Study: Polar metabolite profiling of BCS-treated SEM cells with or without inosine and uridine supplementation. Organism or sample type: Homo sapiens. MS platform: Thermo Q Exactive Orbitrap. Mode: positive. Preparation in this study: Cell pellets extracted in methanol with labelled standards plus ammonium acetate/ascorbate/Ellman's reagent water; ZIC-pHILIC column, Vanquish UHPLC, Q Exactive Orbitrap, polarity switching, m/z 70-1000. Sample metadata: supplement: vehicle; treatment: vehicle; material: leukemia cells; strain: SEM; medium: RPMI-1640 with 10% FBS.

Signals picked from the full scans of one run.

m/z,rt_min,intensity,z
166.063,8.65,2.2e5,-
164.143,8.65,1.9e5,-
207.059,8.65,1.4e5,-
130.055,8.67,5.3e5,-
690.132,8.67,3.7e5,-
205.086,8.67,3.4e5,-
415.009,8.67,2.7e5,-
409.089,8.67,2.5e5,-
543.026,8.67,2.3e5,-
164.091,8.67,1.9e5,-
76.458,8.67,1.5e5,-
315.174,8.67,1.4e5,-
128.071,8.67,1.3e5,-
70.065,8.67,9.8e4,-
184.085,8.69,8.2e5,-
400.147,8.69,7.2e5,-
691.137,8.69,6.7e5,-
309.079,8.69,5.0e5,-
280.102,8.69,2.9e5,-
335.081,8.69,2.2e5,-
401.139,8.69,2.2e5,-
198.185,8.69,1.9e5,-
221.003,8.69,1.9e5,-
177.033,8.69,1.8e5,-
430.037,8.69,1.6e5,-
281.139,8.69,1.5e5,-
283.078,8.69,1.5e5,-
340.988,8.69,1.4e5,-
132.121,8.69,1.4e5,-
126.266,8.69,1.4e5,-
298.096,8.71,3.0e5,-
746.604,8.71,2.4e5,-
154.050,8.71,1.5e5,-
71.939,8.71,9.0e4,-
259.113,8.71,8.7e4,-
530.055,8.73,4.2e5,-
184.055,8.73,3.0e5,-
92.046,8.73,2.9e5,-
376.026,8.73,2.7e5,-
219.097,8.73,1.4e5,-
256.175,8.73,1.3e5,-
106.052,8.73,1.1e5,-
664.460,8.75,2.8e5,-
119.086,8.75,2.6e5,-
620.435,8.75,2.4e5,-
184.046,8.75,2.2e5,-
172.141,8.75,1.2e5,-
328.109,8.75,1.2e5,-
175.148,8.75,1.2e5,-
100.039,8.75,1.0e5,-
128.143,8.75,8.9e4,-
86.096,8.77,4.6e5,-
114.091,8.77,3.6e5,-
272.999,8.77,2.4e5,-
244.165,8.77,2.4e5,-
758.567,8.77,2.2e5,-
140.011,8.77,2.0e5,-
442.037,8.77,1.9e5,-
193.159,8.77,1.6e5,-
121.045,8.77,1.4e5,-
505.370,8.77,1.1e5,-
732.552,8.79,2.4e5,-
716.155,8.79,1.8e5,-
344.227,8.79,1.2e5,-
378.069,8.79,1.2e5,-
264.071,8.79,1.0e5,-
200.184,8.79,9.6e4,-
420.084,8.81,3.9e5,-
184.092,8.81,2.0e5,-
130.123,8.81,1.9e5,-
371.315,8.81,1.7e5,-
147.092,8.81,1.6e5,-
77.027,8.81,1.5e5,-
398.081,8.81,1.3e5,-
216.196,8.81,1.0e5,-
257.076,8.81,9.5e4,-
180.087,8.83,5.8e5,-
810.598,8.83,2.9e5,-
184.099,8.83,2.2e5,-
80.973,8.83,1.7e5,-
814.629,8.83,1.3e5,-
124.039,8.83,1.1e5,-
681.481,8.83,9.0e4,-
409.076,8.84,3.1e5,-
246.116,8.84,1.8e5,-
507.114,8.84,1.4e5,-
570.130,8.84,1.3e5,-
428.384,8.84,1.1e5,-
251.046,8.84,1.0e5,-
358.121,8.84,9.2e4,-
584.145,8.86,8.0e5,1
261.060,8.86,5.6e5,-
475.048,8.86,3.0e5,-
336.140,8.86,2.4e5,-
214.180,8.86,2.3e5,-
215.016,8.86,2.3e5,-
146.165,8.86,1.6e5,-
468.389,8.86,9.9e4,-
321.079,8.86,9.8e4,-
454.119,8.88,5.5e5,1
195.003,8.88,2.6e5,-
321.045,8.88,2.3e5,-
251.185,8.88,2.2e5,-
123.092,8.88,1.7e5,-
297.134,8.88,1.6e5,-
297.043,8.88,1.5e5,-
125.071,8.88,1.3e5,-
395.161,8.88,1.2e5,-
393.082,8.88,1.2e5,-
138.091,8.88,1.0e5,-
149.060,8.88,1.0e5,-
222.112,8.88,9.1e4,-
305.086,8.88,9.0e4,-
96.044,8.88,6.8e4,-
446.068,8.90,2.3e5,-
448.047,8.90,2.0e5,-
489.114,8.90,1.4e5,-
733.555,8.90,1.0e5,-
301.052,8.92,6.5e5,1
148.054,8.92,4.5e5,-
383.038,8.92,4.4e5,1
298.039,8.92,3.7e5,-
279.071,8.92,3.3e5,-
263.049,8.92,2.2e5,-
680.478,8.92,2.1e5,-
708.487,8.92,1.6e5,-
213.159,8.92,1.2e5,-
112.087,8.92,1.2e5,-
509.114,8.92,1.1e5,-
237.196,8.92,1.1e5,-
219.057,8.92,1.1e5,-
142.123,8.92,1.0e5,-
444.135,8.92,9.7e4,-
254.107,8.92,7.6e4,-
184.004,8.94,5.8e5,-
313.143,8.94,4.5e5,-
394.078,8.94,4.0e5,-
148.109,8.94,3.1e5,-
130.090,8.94,2.2e5,-
400.253,8.94,1.9e5,-
134.117,8.94,1.9e5,-
199.021,8.94,1.8e5,-
382.042,8.94,1.5e5,-
569.146,8.94,1.4e5,-
179.064,8.94,1.2e5,-
205.082,8.96,4.2e5,-
463.088,8.96,3.7e5,-
184.090,8.96,2.8e5,-
329.047,8.96,2.0e5,-
263.002,8.96,1.8e5,-
445.383,8.96,1.3e5,-
462.092,8.96,1.2e5,-
774.634,8.96,1.2e5,-
163.133,8.96,6.5e4,-
663.453,8.98,2.7e5,-
428.139,8.98,1.9e5,-
302.087,8.98,1.8e5,-
302.243,8.98,1.4e5,-
166.086,8.98,1.2e5,-
350.326,8.98,1.0e5,-
425.287,8.98,9.7e4,-
747.607,8.98,9.3e4,-
150.067,8.98,7.3e4,-
271.103,8.98,7.3e4,-
335.058,9.00,5.4e5,-
173.201,9.00,2.5e5,-
212.043,9.00,2.1e5,-
755.139,9.00,1.4e5,-
175.148,9.00,1.2e5,-
486.125,9.00,8.8e4,-
419.111,9.00,8.2e4,-
331.065,9.02,2.5e5,-
631.073,9.02,2.1e5,-
410.373,9.02,1.3e5,-
184.040,9.02,1.1e5,-
410.129,9.02,8.7e4,-
168.065,9.04,3.0e5,-
123.100,9.04,1.8e5,-
734.567,9.04,1.6e5,-
350.088,9.04,1.4e5,-
328.109,9.04,1.2e5,-
461.358,9.06,7.7e5,1
625.114,9.06,4.0e5,-
405.009,9.06,3.2e5,-
270.102,9.06,2.3e5,-
283.175,9.06,1.1e5,-
97.028,9.06,1.0e5,-
772.618,9.06,9.1e4,-
630.070,9.08,7.9e5,-
457.303,9.08,3.0e5,-
652.051,9.08,1.7e5,-
190.050,9.08,1.6e5,-
71.939,9.08,1.2e5,-
155.106,9.08,9.5e4,-
260.053,9.09,2.3e5,-
96.044,9.09,1.0e5,-
789.618,9.11,5.6e5,-
90.091,9.11,3.0e5,-
308.097,9.11,2.4e5,-
295.211,9.11,1.3e5,-
265.112,9.11,1.1e5,-
144.066,9.13,5.6e5,-
450.018,9.13,2.9e5,-
422.035,9.13,2.3e5,-
403.305,9.13,2.2e5,-
324.059,9.13,1.9e5,-
506.257,9.13,1.5e5,-
98.984,9.15,5.5e5,-
615.153,9.15,3.3e5,-
412.089,9.15,3.1e5,-
812.613,9.15,1.8e5,-
526.431,9.15,1.7e5,-
430.040,9.15,1.2e5,-
351.092,9.15,1.1e5,-
428.384,9.15,1.1e5,-
542.116,9.15,1.0e5,-
296.131,9.17,7.8e5,-
354.336,9.17,7.6e5,-
384.076,9.17,4.9e5,-
352.320,9.17,4.5e5,-
368.082,9.17,4.3e5,-
336.326,9.17,4.2e5,-
249.108,9.17,4.2e5,-
285.094,9.17,2.9e5,-
185.091,9.17,2.8e5,-
460.203,9.17,2.8e5,-
212.164,9.17,2.6e5,-
255.064,9.17,2.5e5,-
488.358,9.17,2.5e5,-
438.378,9.17,2.3e5,-
320.060,9.17,2.0e5,-
312.114,9.17,2.0e5,-
126.055,9.17,2.0e5,-
444.331,9.17,2.0e5,-
377.166,9.17,2.0e5,-
394.352,9.17,2.0e5,-
209.154,9.17,1.8e5,-
424.089,9.17,1.7e5,-
412.389,9.17,1.7e5,-
306.082,9.17,1.5e5,-
182.081,9.17,1.5e5,-
681.481,9.17,1.4e5,-
91.054,9.17,1.4e5,-
290.269,9.17,1.3e5,-
139.058,9.17,1.3e5,-
159.029,9.17,1.2e5,-
322.294,9.17,1.1e5,-
344.227,9.17,1.1e5,-
400.305,9.17,9.7e4,-
965.097,9.17,9.2e4,-
786.599,9.19,7.8e5,1
232.101,9.19,2.0e5,-
703.573,9.19,1.6e5,-
211.169,9.19,1.6e5,-
347.097,9.19,1.3e5,-
72.044,9.19,1.2e5,-
784.583,9.19,1.1e5,-
184.142,9.21,7.9e5,-
178.123,9.21,3.1e5,-
287.087,9.21,1.6e5,-
172.141,9.21,1.3e5,-
368.118,9.21,1.1e5,-
276.118,9.23,3.6e5,-
757.087,9.23,3.1e5,-
348.070,9.23,2.9e5,-
380.167,9.23,2.5e5,-
113.023,9.23,2.2e5,-
277.139,9.23,2.1e5,-
722.507,9.23,1.6e5,-
125.071,9.23,1.5e5,-
125.076,9.23,1.5e5,-
188.128,9.23,1.5e5,-
746.568,9.23,1.3e5,-
380.118,9.23,1.3e5,-
373.074,9.23,1.2e5,-
255.047,9.23,1.1e5,-
752.512,9.23,9.2e4,-
81.045,9.23,9.1e4,-
233.065,9.25,6.2e5,-
490.140,9.25,3.2e5,-
229.199,9.25,2.9e5,-
175.043,9.25,2.9e5,-
417.044,9.25,2.4e5,-
762.592,9.25,2.3e5,-
190.107,9.25,2.2e5,-
150.027,9.25,2.2e5,-
291.068,9.25,2.0e5,-
790.621,9.25,1.9e5,-
256.030,9.25,1.7e5,-
295.102,9.25,1.6e5,-
163.075,9.25,1.6e5,-
111.008,9.25,1.5e5,-
407.081,9.25,1.3e5,-
332.044,9.25,1.0e5,-
467.009,9.25,9.5e4,-
307.065,9.27,6.8e5,-
339.344,9.27,5.9e5,-
208.045,9.27,5.1e5,-
215.055,9.27,4.1e5,-
235.092,9.27,3.7e5,-
245.065,9.27,2.7e5,-
235.031,9.27,1.9e5,-
156.029,9.29,8.1e5,-
146.045,9.29,4.8e5,-
206.066,9.29,3.1e5,-
215.066,9.29,2.4e5,-
187.071,9.29,2.1e5,-
188.091,9.29,1.9e5,-
277.055,9.29,1.8e5,-
353.107,9.29,1.8e5,-
197.044,9.29,1.6e5,-
507.079,9.29,1.6e5,-
114.055,9.29,1.5e5,-
450.053,9.29,1.3e5,-
208.169,9.29,1.3e5,-
197.006,9.29,1.2e5,-
199.144,9.29,1.1e5,-
216.196,9.29,8.7e4,-
412.108,9.29,8.7e4,-
129.018,9.31,6.1e5,-
325.076,9.31,5.9e5,-
132.029,9.31,4.5e5,-
291.082,9.31,3.5e5,-
314.108,9.31,2.9e5,-
184.092,9.31,2.2e5,-
266.087,9.31,2.1e5,-
234.061,9.31,2.0e5,-
173.056,9.31,1.7e5,-
361.076,9.31,1.5e5,-
449.090,9.31,1.3e5,-
460.110,9.31,1.2e5,-
197.055,9.31,1.1e5,-
411.077,9.31,1.1e5,-
207.061,9.31,1.0e5,-
184.139,9.32,8.0e5,-
263.076,9.32,5.4e5,-
157.013,9.32,5.1e5,-
215.016,9.32,5.1e5,-
241.031,9.32,4.5e5,-
451.050,9.32,4.4e5,-
433.039,9.32,4.3e5,-
381.042,9.32,3.8e5,-
175.024,9.32,3.4e5,-
255.008,9.32,3.4e5,-
251.041,9.32,2.7e5,-
211.045,9.32,2.5e5,-
425.053,9.32,2.0e5,-
235.056,9.32,2.0e5,-
132.102,9.32,1.9e5,-
245.194,9.32,1.7e5,-
193.034,9.32,1.6e5,-
323.060,9.32,1.5e5,-
128.034,9.34,5.8e5,-
112.039,9.34,5.8e5,-
472.129,9.34,4.0e5,-
216.050,9.34,2.1e5,-
184.100,9.34,1.1e5,-
774.634,9.34,9.3e4,-
150.128,9.36,2.4e5,-
442.118,9.36,2.2e5,-
248.042,9.36,1.7e5,-
473.032,9.36,1.6e5,-
270.059,9.36,1.5e5,-
422.337,9.36,1.4e5,-
100.039,9.36,1.2e5,-
158.045,9.36,1.2e5,-
194.066,9.36,1.0e5,-
310.310,9.36,8.5e4,-
324.092,9.38,8.0e5,-
260.076,9.38,7.8e5,-
385.061,9.38,7.3e5,-
304.066,9.38,6.9e5,-
276.071,9.38,6.9e5,-
319.077,9.38,6.6e5,-
295.113,9.38,6.3e5,-
239.066,9.38,6.0e5,-
164.103,9.38,5.6e5,-
288.071,9.38,5.2e5,-
303.082,9.38,4.9e5,-
339.103,9.38,4.4e5,-
257.076,9.38,3.9e5,-
427.087,9.38,3.2e5,-
203.066,9.38,3.0e5,-
462.054,9.38,2.7e5,-
442.099,9.38,2.6e5,-
721.506,9.38,2.5e5,-
242.066,9.38,2.3e5,-
164.055,9.38,2.2e5,-
214.071,9.38,2.1e5,-
160.060,9.38,2.1e5,-
170.117,9.38,2.0e5,-
350.071,9.38,1.9e5,-
190.071,9.38,1.8e5,-
444.134,9.38,1.8e5,-
436.108,9.38,1.4e5,-
268.102,9.38,1.3e5,-
409.077,9.38,1.3e5,-
202.071,9.38,1.3e5,-
144.029,9.38,1.3e5,-
367.072,9.38,1.2e5,-
